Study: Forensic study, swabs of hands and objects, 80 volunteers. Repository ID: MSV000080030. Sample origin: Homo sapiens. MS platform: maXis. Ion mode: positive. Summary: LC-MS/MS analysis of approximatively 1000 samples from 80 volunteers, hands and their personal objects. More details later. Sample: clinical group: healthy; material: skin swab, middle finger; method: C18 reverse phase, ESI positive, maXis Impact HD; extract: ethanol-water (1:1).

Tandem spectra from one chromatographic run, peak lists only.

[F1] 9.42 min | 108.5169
(108.0788, 100)

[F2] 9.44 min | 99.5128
(99.5117, 100)

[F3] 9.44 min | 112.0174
(109.0209, 100);(88.0043, 97);(101.0105, 89);(84.9456, 86);(100.0091, 86)
(97.0076, 81);(79.0019, 80);(89.0053, 79);(85.0794, 57);(102.0200, 30)

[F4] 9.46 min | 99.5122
(98.0064, 100);(79.9962, 92);(89.0016, 82);(80.9556, 30)

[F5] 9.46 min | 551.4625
(551.4584, 100);(549.4471, 31);(485.3513, 27);(216.9204, 26);(298.3404, 25)
(122.0585, 21);(301.9262, 19);(381.3120, 18);(510.2876, 17);(379.1761, 17)
(291.2047, 16);(549.8512, 16);(226.2065, 15);(99.0423, 15);(444.4145, 15)
(301.2151, 15);(400.3790, 15);(549.5809, 14);(292.2674, 14);(317.2095, 14)
(372.8199, 14);(400.2676, 14);(486.3596, 14);(133.1053, 14);(503.3777, 14)
(117.9560, 13);(257.2391, 13);(527.1108, 13)

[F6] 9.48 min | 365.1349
(365.1356, 100);(226.9480, 54);(113.0700, 31);(295.1734, 29);(329.9785, 28)
(158.9577, 28);(349.3054, 28);(135.1196, 27);(151.0864, 26);(201.0725, 25)
(363.1910, 25);(347.3064, 24);(305.1991, 21);(331.1495, 21);(90.9759, 19)
(159.1118, 19);(363.1645, 18);(353.1800, 17);(318.8934, 16);(363.1228, 13)
(208.0981, 12);(348.7929, 11);(298.9938, 10);(344.9831, 9);(329.1665, 9)

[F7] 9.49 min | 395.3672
(145.0994, 100);(113.0616, 64);(395.3654, 61);(155.0806, 54);(309.1605, 53)
(348.3327, 52);(329.9171, 49);(337.1671, 49);(147.1057, 48);(193.2269, 46)
(342.3923, 46);(339.3534, 45);(226.9485, 43);(272.1635, 43);(135.0040, 43)
(175.1144, 42);(280.8835, 41);(347.2242, 40);(116.0551, 39);(173.1318, 39)
(90.9702, 38);(130.9968, 37);(184.8773, 37);(329.2458, 35);(313.3303, 34)
(393.2511, 34);(200.8612, 33);(329.9568, 33)

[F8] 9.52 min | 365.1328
(90.9760, 100);(365.1327, 95);(226.9448, 59);(304.3804, 43);(225.2628, 36)
(225.2211, 30);(159.1220, 28);(219.2145, 28);(223.1257, 28);(257.0385, 28)
(316.1435, 28);(90.9893, 27);(179.0826, 27);(195.0996, 26);(259.0470, 25)
(283.0501, 22);(347.2838, 22);(348.2774, 22);(363.1876, 22);(309.0629, 21)
(184.9153, 20);(253.8771, 19);(347.3283, 18);(229.2485, 17);(347.1764, 17)
(341.1799, 17);(228.1181, 15);(125.0326, 12)

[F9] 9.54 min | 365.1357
(365.1326, 100);(158.9626, 32);(207.0642, 30);(231.0215, 29);(123.1150, 28)
(226.9511, 28);(167.0289, 26);(217.0008, 26);(162.9943, 24);(168.0375, 24)
(296.8494, 23);(297.0549, 23);(363.2631, 23);(213.0975, 22);(287.1381, 22)
(238.1212, 21);(90.9740, 20);(363.2290, 20);(185.8842, 18);(223.0959, 17)
(294.9379, 17);(130.9718, 17);(234.0711, 16);(342.8524, 15);(243.1011, 13)
(295.1462, 13);(296.8768, 13);(341.1245, 10)

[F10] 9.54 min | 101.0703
(101.0707, 100);(98.0025, 45)

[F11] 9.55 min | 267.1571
(163.1009, 100);(97.1033, 82);(80.9502, 67);(115.0828, 64);(170.1520, 64)
(184.0188, 58);(248.1387, 58);(143.0878, 57);(167.1214, 37);(176.9448, 37)
(149.0919, 20);(184.1294, 17)

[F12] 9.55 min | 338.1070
(90.9740, 100);(336.3136, 100);(203.0534, 98);(319.2902, 98);(261.0086, 89)
(336.2625, 85);(128.9481, 84);(216.1203, 84);(185.9465, 82);(250.9020, 82)
(336.1787, 81);(158.9590, 71);(219.1114, 71);(323.8826, 69);(315.2475, 61)
(303.7839, 53);(332.8157, 48);(200.9514, 45);(158.8938, 44);(270.9809, 23)

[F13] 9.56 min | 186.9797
(163.9630, 100);(146.9659, 81);(119.9791, 72);(117.9603, 69);(121.9729, 56)
(181.9684, 50);(118.9697, 49);(132.0135, 49);(120.9629, 45);(126.9693, 45)
(130.9627, 45);(145.9534, 45);(183.9703, 45);(142.9832, 44);(129.8889, 40)
(182.9713, 38);(140.9935, 35);(143.9881, 31);(116.9520, 31);(164.9620, 25)

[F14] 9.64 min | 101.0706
(101.0710, 100);(94.9470, 60)

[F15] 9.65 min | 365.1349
(365.1358, 100);(158.9591, 36);(113.1293, 24);(150.0231, 24);(278.1452, 24)
(227.0685, 23);(242.1166, 23);(226.9510, 22);(325.1792, 22);(90.9777, 21)
(223.1405, 21);(363.2138, 20);(180.9924, 20);(243.1074, 20);(362.7672, 19)
(284.2688, 19);(319.2807, 19);(227.1464, 18);(184.8883, 16);(207.2074, 16)
(177.1539, 15);(363.2785, 13);(80.9485, 11);(145.1019, 11);(232.1046, 10)
(137.0025, 7);(347.2801, 6)

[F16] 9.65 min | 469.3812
(469.3800, 100);(467.4030, 35);(172.1147, 31);(96.8567, 30);(287.1738, 26)
(201.1855, 26);(467.3615, 25);(128.1414, 23);(467.2939, 23);(452.3662, 23)
(465.5208, 22);(466.5240, 22);(365.0235, 21);(80.9503, 20);(467.5419, 19)
(193.0724, 19);(78.0490, 18);(116.0445, 17);(216.9306, 17);(257.9954, 16)
(200.9487, 15);(325.3047, 15);(467.2337, 15);(135.0111, 14);(429.1103, 14)
(288.1362, 13);(467.3282, 13);(286.0412, 13)

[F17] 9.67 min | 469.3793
(469.3832, 100);(172.1155, 77);(116.0488, 62);(467.5418, 49);(466.5277, 43)
(467.4917, 36);(427.3498, 35);(97.1034, 32);(467.4238, 31);(90.0531, 30)
(132.9884, 29);(232.8897, 27);(258.0115, 27);(118.9773, 26);(265.1359, 26)
(196.0420, 26);(255.8766, 26);(315.1667, 25);(356.1379, 25);(373.2042, 24)
(157.1373, 24);(258.1967, 23);(402.8094, 23);(429.7984, 23);(244.0911, 23)
(380.1293, 23);(258.9031, 22);(217.2031, 22)

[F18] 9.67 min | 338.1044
(338.1068, 100);(269.0539, 48);(175.1251, 41);(134.8449, 40);(130.8309, 38)
(104.0317, 36);(150.9937, 34);(281.1404, 33);(224.0800, 33);(293.1690, 33)
(319.1885, 32);(257.0991, 31);(184.8829, 30);(336.3103, 30);(203.0540, 27)
(271.2561, 24);(134.9996, 23)

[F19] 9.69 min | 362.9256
(158.9655, 100);(226.9462, 65);(160.9752, 46);(225.0149, 46);(135.1056, 45)
(90.9771, 44);(233.0683, 44);(181.9454, 41);(133.0822, 39);(155.0706, 38)
(171.1360, 35);(361.2194, 35);(361.2688, 33);(173.0815, 32);(292.8112, 31)
(193.0748, 24);(291.1570, 21);(216.1990, 19);(322.1282, 18);(304.1094, 16)
(331.7247, 15);(236.1985, 13);(308.2941, 10)

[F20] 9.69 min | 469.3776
(469.3810, 100);(450.4945, 45);(172.1095, 42);(335.1878, 42);(467.4111, 40)
(200.9456, 39);(87.9787, 38);(407.9397, 37);(172.1413, 35);(174.9091, 34)
(451.7738, 34);(116.0529, 33);(183.0949, 33);(467.3655, 31);(466.5329, 29)
(104.9683, 29);(376.8182, 29);(467.4478, 28);(198.9610, 27);(466.1808, 27)
(96.9250, 25);(259.0306, 25);(287.1764, 25);(399.1783, 24);(232.1042, 24)
(363.8200, 22);(409.2697, 22);(302.3578, 21)

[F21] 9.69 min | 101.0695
(101.0691, 100);(98.0044, 28);(78.1402, 22)

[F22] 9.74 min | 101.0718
(101.0720, 100);(89.0037, 39)

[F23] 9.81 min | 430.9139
(158.9617, 100);(226.9492, 66);(429.3110, 62);(240.9769, 46);(429.2115, 46)
(294.9487, 42);(221.0789, 40);(236.1290, 40);(330.2537, 40);(241.0417, 38)
(90.9802, 36);(312.2833, 36);(428.2219, 35);(373.1393, 29);(387.1890, 28)
(412.3936, 28);(218.9294, 27);(365.1303, 27);(174.1271, 26);(127.1399, 26)
(209.1322, 26);(362.9382, 24);(428.2960, 24);(293.1387, 23);(181.9379, 22)
(257.0802, 21);(378.2021, 20);(429.2674, 19)

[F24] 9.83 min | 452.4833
(452.4818, 100);(228.2337, 10);(216.9399, 10);(324.9075, 10);(217.1918, 9)
(113.0619, 8);(282.9804, 8);(233.0206, 8);(340.9529, 8);(232.8992, 7)
(216.9194, 7);(317.1643, 7);(435.3766, 7);(208.0729, 7);(226.9521, 6)
(201.2056, 6);(298.3076, 6);(82.9443, 6);(204.0920, 6);(161.0162, 5)
(284.9267, 5);(347.0252, 5);(409.3557, 5);(270.8475, 5);(313.3172, 5)
(326.3424, 5);(79.9449, 5);(430.1619, 5)

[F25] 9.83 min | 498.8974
(226.9499, 100);(430.9333, 32);(453.4892, 30);(158.9645, 26);(430.9014, 26)
(294.9432, 25);(115.0661, 23);(200.1918, 23);(216.9223, 23);(362.9272, 23)
(457.3232, 22);(365.0964, 19);(252.8735, 19);(478.8344, 19);(225.0426, 18)
(457.1574, 17);(204.0239, 17);(233.0206, 17);(292.9619, 17);(90.9765, 17)
(123.9394, 17);(250.8806, 16);(496.3693, 16);(148.0117, 15);(496.3259, 15)
(497.2854, 15);(455.2849, 14);(478.3822, 14)

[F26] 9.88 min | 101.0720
(101.0709, 100);(100.5079, 38);(101.0887, 37)

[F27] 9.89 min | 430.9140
(226.9489, 100);(158.9632, 52);(429.3249, 33);(429.2997, 19);(294.9396, 18)
(362.9205, 18);(228.9548, 17);(150.0110, 16);(125.1261, 15);(428.2751, 15)
(221.9249, 15);(295.9360, 14);(179.9377, 13);(357.1855, 13);(386.3052, 12)
(234.0106, 11);(248.8881, 11);(342.7793, 11);(90.9802, 10);(388.1398, 9)
(311.2898, 8);(227.9592, 8);(163.1977, 7);(218.9293, 7);(373.2312, 7)
(429.3949, 6);(295.0954, 6)

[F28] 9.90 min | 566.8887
(226.9500, 100);(430.9218, 64);(362.9217, 43);(90.9763, 34);(564.4538, 32)
(363.0439, 27);(564.9073, 25);(337.0947, 22);(538.4264, 21);(160.9655, 21)
(564.4019, 21);(171.1286, 20);(210.1193, 20);(564.3453, 20);(458.3179, 19)
(158.9600, 19);(291.9145, 19);(294.9456, 19);(533.3460, 19);(563.4746, 19)
(159.9683, 18);(564.5720, 18);(500.1679, 18);(303.1887, 18);(328.3056, 18)
(564.7042, 18);(202.9829, 17);(385.2666, 16)

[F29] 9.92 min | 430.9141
(226.9520, 100);(158.9649, 36);(362.9191, 21);(429.3429, 19);(90.9769, 17)
(428.3590, 10);(160.9711, 9);(429.2577, 9);(226.9861, 9);(429.3123, 9)
(141.1052, 8);(226.8868, 8);(363.9408, 8);(169.1379, 8);(311.2839, 8)
(226.2794, 7);(135.0671, 7);(91.9841, 7);(227.9530, 7);(294.9357, 6)
(157.9264, 6);(228.8132, 6);(227.0755, 5);(397.3082, 5);(425.4961, 5)
(252.8846, 5);(373.1673, 4);(184.0440, 4)

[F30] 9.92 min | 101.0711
(101.0714, 100);(82.9390, 21);(80.4774, 20);(82.8829, 14)
